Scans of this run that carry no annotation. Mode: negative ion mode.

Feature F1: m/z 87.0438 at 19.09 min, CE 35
idx	MZ	int
1	87.044	100
2	73.319	7
3	65.169	8

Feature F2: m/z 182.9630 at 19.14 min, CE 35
idx	MZ	int
1	112.984	17
2	112.960	100
3	64.509	9
4	56.258	10
5	52.456	9
6	51.741	9
7	50.280	8

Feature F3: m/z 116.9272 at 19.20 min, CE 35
idx	MZ	int
1	116.927	100
2	99.924	22
3	73.028	2

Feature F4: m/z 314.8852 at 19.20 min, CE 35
idx	MZ	int
1	314.885	97
2	296.875	100
3	296.840	4
4	274.894	15

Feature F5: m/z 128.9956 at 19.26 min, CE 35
idx	MZ	int
1	128.996	100
2	101.928	4
3	85.028	6
4	68.994	65
5	58.993	65

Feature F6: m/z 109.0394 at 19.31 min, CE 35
idx	MZ	int
1	104.790	95
2	85.486	83
3	76.078	84
4	69.977	100
5	65.176	83

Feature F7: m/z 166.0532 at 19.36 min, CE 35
idx	MZ	int
1	166.053	100
2	80.964	2
3	79.956	34

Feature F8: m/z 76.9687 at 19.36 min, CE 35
idx	MZ	int
1	76.969	100
2	59.966	1
3	58.971	2

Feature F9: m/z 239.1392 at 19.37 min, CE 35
idx	MZ	int
1	239.140	37
2	232.829	9
3	223.027	20
4	126.091	100
5	91.021	8
6	85.065	13
7	85.009	6

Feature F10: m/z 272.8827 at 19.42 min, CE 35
idx	MZ	int
1	272.883	8
2	254.872	4
3	116.927	100

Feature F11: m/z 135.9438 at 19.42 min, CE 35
idx	MZ	int
1	135.944	68
2	109.941	100

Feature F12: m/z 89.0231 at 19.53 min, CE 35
idx	MZ	int
1	89.023	100
2	75.974	6
3	64.301	6
4	63.613	6
5	63.133	6

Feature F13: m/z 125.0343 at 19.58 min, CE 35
idx	MZ	int
1	125.034	100
2	97.166	20
3	72.243	19

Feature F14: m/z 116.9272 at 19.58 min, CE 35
idx	MZ	int
1	116.927	100
2	99.924	21
3	73.028	2

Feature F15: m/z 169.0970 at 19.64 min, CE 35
idx	MZ	int
1	169.097	100
2	125.096	8
3	124.101	3
4	112.839	3
5	72.877	3
6	71.012	7

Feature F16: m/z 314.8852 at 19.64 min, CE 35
idx	MZ	int
1	314.885	98
2	296.874	100
3	296.840	4
4	274.893	14

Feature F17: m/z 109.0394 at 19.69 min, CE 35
idx	MZ	int
1	102.584	84
2	93.669	100
3	72.061	82
4	54.828	81
5	54.342	74
6	52.248	71

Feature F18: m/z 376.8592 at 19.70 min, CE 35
idx	MZ	int
1	376.861	100
2	358.848	11
3	336.868	30
4	166.053	17
5	53.941	6

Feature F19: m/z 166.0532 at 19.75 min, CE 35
idx	MZ	int
1	166.053	100
2	80.964	3
3	79.956	37

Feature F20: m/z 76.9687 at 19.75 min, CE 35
idx	MZ	int
1	76.969	100
2	59.966	1
3	58.971	1

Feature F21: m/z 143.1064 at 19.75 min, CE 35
idx	MZ	int
1	143.106	100
2	99.081	4
3	99.044	5

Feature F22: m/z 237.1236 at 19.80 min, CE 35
idx	MZ	int
1	237.124	100
2	193.133	14
3	161.974	2
4	159.066	2
5	107.849	2

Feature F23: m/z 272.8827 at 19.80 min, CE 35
idx	MZ	int
1	272.884	6
2	254.919	6
3	254.872	4
4	116.927	100

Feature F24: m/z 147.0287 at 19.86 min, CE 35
idx	MZ	int
1	147.028	100
2	129.017	43
3	87.007	56

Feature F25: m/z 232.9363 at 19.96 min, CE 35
idx	MZ	int
1	214.928	100

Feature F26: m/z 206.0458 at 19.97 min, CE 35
idx	MZ	int
1	166.053	100
2	79.956	7

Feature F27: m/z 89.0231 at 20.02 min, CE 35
idx	MZ	int
1	89.023	100
2	65.036	7
3	59.245	7
4	53.871	6

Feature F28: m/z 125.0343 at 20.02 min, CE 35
idx	MZ	int
1	125.034	100
2	121.832	25
3	99.071	30
4	67.972	24

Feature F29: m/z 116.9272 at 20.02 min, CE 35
idx	MZ	int
1	116.927	100
2	99.924	20
3	73.028	2

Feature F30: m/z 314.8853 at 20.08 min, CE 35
idx	MZ	int
1	314.885	100
2	296.875	83
3	274.893	8

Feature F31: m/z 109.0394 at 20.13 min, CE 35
idx	MZ	int
1	96.881	100
2	83.012	82
3	73.060	88
4	68.013	92

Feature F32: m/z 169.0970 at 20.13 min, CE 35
idx	MZ	int
1	169.097	100
2	135.996	3
3	125.096	6
4	119.929	3
5	78.992	3
6	71.012	9
7	60.001	2

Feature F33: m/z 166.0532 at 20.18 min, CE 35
idx	MZ	int
1	166.053	100
2	80.964	3
3	79.956	36

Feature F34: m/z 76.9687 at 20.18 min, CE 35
idx	MZ	int
1	76.969	100
2	58.971	2

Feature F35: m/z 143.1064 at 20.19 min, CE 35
idx	MZ	int
1	143.106	100
2	99.044	4
3	88.978	3
4	78.999	4

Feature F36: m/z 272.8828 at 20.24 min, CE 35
idx	MZ	int
1	272.884	6
2	254.917	6
3	254.872	4
4	116.927	100

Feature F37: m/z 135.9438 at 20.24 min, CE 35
idx	MZ	int
1	135.944	73
2	109.941	100
3	104.113	4
4	67.075	4

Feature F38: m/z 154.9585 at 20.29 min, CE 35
idx	MZ	int
1	154.958	100
2	136.948	2
3	136.937	1
4	76.969	1

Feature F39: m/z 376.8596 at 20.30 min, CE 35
idx	MZ	int
1	376.860	100
2	363.082	10
3	336.867	31
4	314.897	12
5	239.033	11
6	189.169	10
7	166.053	30
8	121.844	10
9	82.899	10

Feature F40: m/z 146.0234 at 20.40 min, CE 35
idx	MZ	int
1	91.183	83
2	87.007	100
3	84.146	71
4	80.692	75
5	75.862	71
6	74.306	69

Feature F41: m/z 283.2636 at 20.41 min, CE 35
idx	MZ	int
1	283.263	100
2	274.937	11
3	268.149	4
4	206.170	4
5	146.045	4
6	119.101	4
7	101.916	4

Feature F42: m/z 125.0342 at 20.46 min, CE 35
idx	MZ	int
1	125.034	100
2	90.964	18

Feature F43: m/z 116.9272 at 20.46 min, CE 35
idx	MZ	int
1	116.927	100
2	99.924	21
3	73.028	2
4	60.992	1

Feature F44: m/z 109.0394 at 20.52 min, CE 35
idx	MZ	int
1	93.169	78
2	91.186	100
3	81.192	73
4	79.799	68
5	65.460	73
6	62.090	69
7	60.381	61

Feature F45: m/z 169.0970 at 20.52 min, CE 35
idx	MZ	int
1	169.097	100
2	140.070	3
3	133.178	2
4	125.096	5
5	104.053	2
6	82.029	2
7	71.012	5
8	68.013	2

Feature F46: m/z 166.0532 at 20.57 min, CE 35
idx	MZ	int
1	166.053	100
2	80.964	3
3	79.956	33

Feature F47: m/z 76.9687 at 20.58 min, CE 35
idx	MZ	int
1	76.969	100
2	58.971	2

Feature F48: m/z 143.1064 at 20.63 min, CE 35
idx	MZ	int
1	143.106	100
2	125.059	4
3	99.044	8

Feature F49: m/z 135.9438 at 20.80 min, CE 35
idx	MZ	int
1	135.944	70
2	109.941	100
3	85.901	4
4	73.874	4

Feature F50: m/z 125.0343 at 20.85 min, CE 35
idx	MZ	int
1	125.034	100
2	69.033	18

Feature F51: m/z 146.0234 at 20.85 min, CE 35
idx	MZ	int
1	139.089	84
2	110.493	75
3	100.248	67
4	87.305	67
5	87.007	100
6	73.954	72
7	63.161	71
8	60.487	70

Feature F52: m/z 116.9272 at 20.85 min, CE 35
idx	MZ	int
1	116.927	100
2	99.924	20
3	73.028	2

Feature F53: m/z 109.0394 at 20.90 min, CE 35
idx	MZ	int
1	103.751	50
2	83.049	58
3	68.013	100

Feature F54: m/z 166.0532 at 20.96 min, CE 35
idx	MZ	int
1	166.053	100
2	80.964	3
3	79.956	35

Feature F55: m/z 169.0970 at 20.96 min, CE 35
idx	MZ	int
1	169.097	100
2	125.096	5
3	121.006	2
4	71.012	7
5	70.012	2

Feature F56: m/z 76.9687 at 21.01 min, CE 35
idx	MZ	int
1	76.969	100
2	59.966	1
3	58.970	2

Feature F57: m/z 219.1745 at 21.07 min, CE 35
idx	MZ	int
1	219.175	100
2	145.943	1
3	58.038	1

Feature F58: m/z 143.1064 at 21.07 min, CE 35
idx	MZ	int
1	143.106	100
2	141.080	4
3	99.044	4
4	78.999	3
5	73.888	3

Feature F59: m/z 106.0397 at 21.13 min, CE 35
idx	MZ	int
1	106.040	100
2	87.924	6
3	69.988	4
4	65.013	11
5	64.018	9

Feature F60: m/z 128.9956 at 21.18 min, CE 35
idx	MZ	int
1	128.996	100
2	111.044	4
3	108.030	4
4	85.064	4
5	85.028	8
6	83.049	4
7	68.994	47
8	58.992	74
9	51.985	4

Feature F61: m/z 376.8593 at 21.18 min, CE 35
idx	MZ	int
1	376.860	100
2	358.850	26
3	336.867	37
4	166.053	38
5	124.924	12
6	117.136	14
7	69.013	11
8	67.883	10

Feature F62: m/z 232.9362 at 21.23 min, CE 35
idx	MZ	int
1	214.927	100

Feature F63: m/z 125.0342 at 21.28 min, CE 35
idx	MZ	int
1	125.034	100
2	97.900	17
3	78.100	16
4	73.011	17
5	67.029	19

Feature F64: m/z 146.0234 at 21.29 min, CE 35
idx	MZ	int
1	87.008	100
2	51.755	51

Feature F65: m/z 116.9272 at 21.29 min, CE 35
idx	MZ	int
1	116.927	100
2	99.924	20
3	73.028	2

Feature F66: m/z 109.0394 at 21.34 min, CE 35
idx	MZ	int
1	96.216	54
2	94.080	49
3	77.552	46
4	68.013	100
5	63.791	43
6	59.049	49

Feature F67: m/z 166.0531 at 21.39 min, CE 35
idx	MZ	int
1	166.053	100
2	80.964	3
3	79.956	35

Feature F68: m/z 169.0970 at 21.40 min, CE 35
idx	MZ	int
1	169.097	100
2	140.070	4
3	125.096	4
4	95.029	2
5	71.012	7

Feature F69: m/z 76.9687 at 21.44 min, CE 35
idx	MZ	int
1	76.969	100
2	59.966	1
3	58.971	2

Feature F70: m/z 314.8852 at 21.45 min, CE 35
idx	MZ	int
1	314.885	100
2	296.875	93
3	296.840	3
4	274.893	12

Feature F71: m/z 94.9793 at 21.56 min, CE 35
idx	MZ	int
1	94.979	62
2	76.969	100

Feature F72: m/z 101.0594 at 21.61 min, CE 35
idx	MZ	int
1	101.059	100
2	90.952	1
3	60.992	3
4	59.902	1
5	56.994	4

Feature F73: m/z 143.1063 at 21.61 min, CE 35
idx	MZ	int
1	143.106	100
2	140.921	3
3	99.044	7
4	51.994	3

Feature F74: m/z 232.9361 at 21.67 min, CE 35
idx	MZ	int
1	214.927	100

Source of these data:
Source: Mus musculus
Instrument: Thermo Q Exactive Orbitrap
Study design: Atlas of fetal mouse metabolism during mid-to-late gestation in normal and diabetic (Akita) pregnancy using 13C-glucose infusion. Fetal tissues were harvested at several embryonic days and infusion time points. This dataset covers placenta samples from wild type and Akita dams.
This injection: method: HILIC, polarity switching, 13C-glucose tracing; genotype: wild type; material: placenta; chromatography: HILIC; SeQuant ZIC-HILIC (150 x 2.1mm,5um)
Title: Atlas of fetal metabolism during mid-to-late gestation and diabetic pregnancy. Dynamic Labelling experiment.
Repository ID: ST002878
